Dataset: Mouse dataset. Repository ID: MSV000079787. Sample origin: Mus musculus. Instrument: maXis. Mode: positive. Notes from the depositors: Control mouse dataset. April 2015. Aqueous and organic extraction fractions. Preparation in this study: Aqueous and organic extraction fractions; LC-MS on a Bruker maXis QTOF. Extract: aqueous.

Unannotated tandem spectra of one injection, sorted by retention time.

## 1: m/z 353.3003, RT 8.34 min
105.0696 (17), 107.0517 (9), 121.1016 (13), 136.9280 (9), 145.1021 (15), 181.0290 (9), 247.1635 (9), 259.0937 (10), 267.0634 (9), 353.3044 (100)

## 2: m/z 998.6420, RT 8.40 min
146.9813 (8), 337.2742 (4), 483.2460 (33), 484.2513 (8), 542.3204 (100), 543.3226 (32), 544.3251 (5)

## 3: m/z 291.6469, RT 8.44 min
104.1060 (47), 118.9206 (24), 124.9984 (69), 136.9304 (23), 162.9459 (68), 166.0615 (50), 180.9581 (49), 184.0735 (100), 198.9688 (25), 240.0986 (27)

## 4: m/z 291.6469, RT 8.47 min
104.1078 (31), 118.9198 (33), 124.9990 (66), 136.9290 (33), 154.9412 (20), 162.9466 (59), 180.9596 (43), 184.0724 (100), 198.9686 (26), 240.0988 (37)

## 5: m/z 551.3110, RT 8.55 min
104.1065 (100), 184.0728 (69), 337.2811 (20), 343.1930 (26), 479.1867 (21), 503.1869 (32), 506.2345 (19), 526.3251 (31), 544.3380 (23), 551.3113 (20)

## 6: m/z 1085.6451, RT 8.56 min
104.1067 (20), 184.0726 (31), 483.2463 (9), 507.2474 (13), 520.3383 (10), 542.3201 (17), 544.3383 (100), 545.3411 (25), 566.3186 (19), 568.3334 (8)

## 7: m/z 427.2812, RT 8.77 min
119.0870 (20), 135.1158 (17), 163.1505 (16), 184.0782 (18), 189.1667 (21), 201.1550 (17), 343.2165 (18), 351.1839 (18), 369.1940 (21), 427.2800 (100)

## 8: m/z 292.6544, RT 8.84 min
104.1050 (39), 118.9187 (54), 124.9999 (60), 135.9263 (25), 136.9283 (48), 162.9452 (40), 166.0611 (30), 184.0723 (100), 192.9564 (41), 240.1014 (36)

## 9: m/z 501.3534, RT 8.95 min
104.1043 (17), 176.9895 (12), 184.0748 (9), 339.2886 (13), 443.2503 (23), 444.2592 (10), 459.2449 (21), 499.3544 (9), 499.3688 (10), 501.3516 (100)

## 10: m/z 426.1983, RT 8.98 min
104.1075 (8), 158.0369 (10), 184.0744 (15), 279.1274 (9), 307.1982 (11), 333.1750 (9), 335.1923 (8), 355.2149 (13), 408.1850 (8), 426.1974 (100)

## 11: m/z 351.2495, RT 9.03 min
123.0461 (20), 127.9892 (18), 207.0691 (13), 215.0343 (13), 251.0775 (19), 281.1432 (13), 328.1797 (13), 333.1451 (13), 349.2327 (26), 351.2515 (100)

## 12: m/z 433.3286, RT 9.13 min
147.1142 (21), 161.1334 (13), 255.2091 (73), 256.2149 (21), 273.2204 (100), 274.2252 (18), 275.2307 (9), 355.2115 (8), 415.3190 (9), 431.3147 (8)

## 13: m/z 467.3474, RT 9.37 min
98.9827 (48), 150.9456 (10), 155.0099 (100), 161.1287 (16), 229.0481 (11), 272.9268 (9), 428.2117 (51), 429.2079 (12), 465.3312 (12), 467.3516 (22)

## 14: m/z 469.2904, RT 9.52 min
98.9849 (18), 105.0676 (23), 147.1134 (11), 155.0094 (56), 211.1471 (12), 310.2147 (13), 407.3336 (14), 428.2128 (100), 429.2224 (33), 430.2146 (32)

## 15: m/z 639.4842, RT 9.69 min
321.2089 (35), 322.2142 (6), 339.2199 (100), 340.2231 (21), 343.2196 (4), 357.2302 (78), 358.2328 (16), 375.2420 (14), 376.2469 (7), 639.4896 (21)

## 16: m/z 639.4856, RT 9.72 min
321.2085 (21), 339.2189 (100), 340.2210 (31), 355.2298 (9), 357.2324 (90), 358.2335 (26), 375.2369 (46), 376.2386 (8), 428.0735 (9), 639.4835 (37)

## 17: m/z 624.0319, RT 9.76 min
393.9715 (3), 475.9919 (3), 477.9872 (5), 540.0043 (14), 558.0191 (4), 622.0292 (100)

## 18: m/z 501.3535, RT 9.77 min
242.2416 (10), 248.1157 (10), 308.3107 (11), 313.0499 (10), 324.2437 (11), 325.1726 (10), 329.0134 (10), 430.2213 (11), 499.3050 (10), 501.3502 (100)

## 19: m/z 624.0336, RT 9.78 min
475.9911 (4), 477.9885 (5), 540.0042 (11), 558.0148 (4), 622.0291 (100)

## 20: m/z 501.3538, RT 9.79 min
144.9655 (9), 192.0450 (13), 277.1185 (9), 341.1971 (9), 345.2622 (9), 346.9990 (9), 368.1773 (8), 370.8591 (10), 422.0746 (8), 501.3498 (100)

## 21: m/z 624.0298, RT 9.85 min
393.9706 (3), 413.9750 (3), 477.9888 (6), 540.0051 (14), 558.0164 (5), 622.0292 (100)

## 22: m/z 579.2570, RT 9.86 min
167.0919 (9), 434.2106 (9), 447.2181 (9), 489.2613 (11), 506.2222 (10), 535.2657 (100), 536.2696 (41), 537.2836 (26), 537.5176 (10), 538.2817 (15)

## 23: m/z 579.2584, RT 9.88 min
184.0729 (6), 235.1391 (4), 395.2433 (4), 444.0396 (5), 506.2246 (4), 534.8936 (5), 535.2670 (100), 536.2682 (26), 537.2792 (15), 577.3959 (5)

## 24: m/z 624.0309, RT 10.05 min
393.9708 (3), 455.9875 (3), 475.9923 (4), 477.9893 (6), 540.0038 (13), 558.0167 (4), 622.0292 (100)

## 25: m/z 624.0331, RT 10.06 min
393.9696 (3), 475.9938 (3), 477.9884 (6), 540.0047 (14), 558.0157 (4), 622.0284 (100), 624.0305 (3)

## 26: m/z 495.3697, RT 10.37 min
150.9447 (11), 186.9707 (10), 229.2158 (17), 267.1605 (100), 268.1614 (10), 285.1718 (86), 286.1746 (20), 303.1841 (73), 304.1826 (34), 453.2305 (10)

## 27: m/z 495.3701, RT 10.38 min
229.2166 (30), 267.1619 (81), 268.1654 (19), 285.1720 (100), 286.1767 (12), 303.1820 (50), 304.1901 (28), 322.3489 (12), 448.1170 (8), 493.3203 (10)

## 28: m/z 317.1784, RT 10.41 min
110.9738 (9), 119.0891 (8), 128.9855 (11), 161.0101 (7), 168.0965 (14), 208.0608 (8), 209.0839 (11), 227.0979 (7), 261.1125 (10), 317.1786 (100)

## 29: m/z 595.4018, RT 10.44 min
301.1993 (3), 317.1785 (100), 318.1826 (18), 335.1890 (50), 336.1911 (8)

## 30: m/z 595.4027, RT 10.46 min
301.1991 (4), 317.1783 (100), 318.1817 (23), 335.1887 (47), 336.1911 (11)
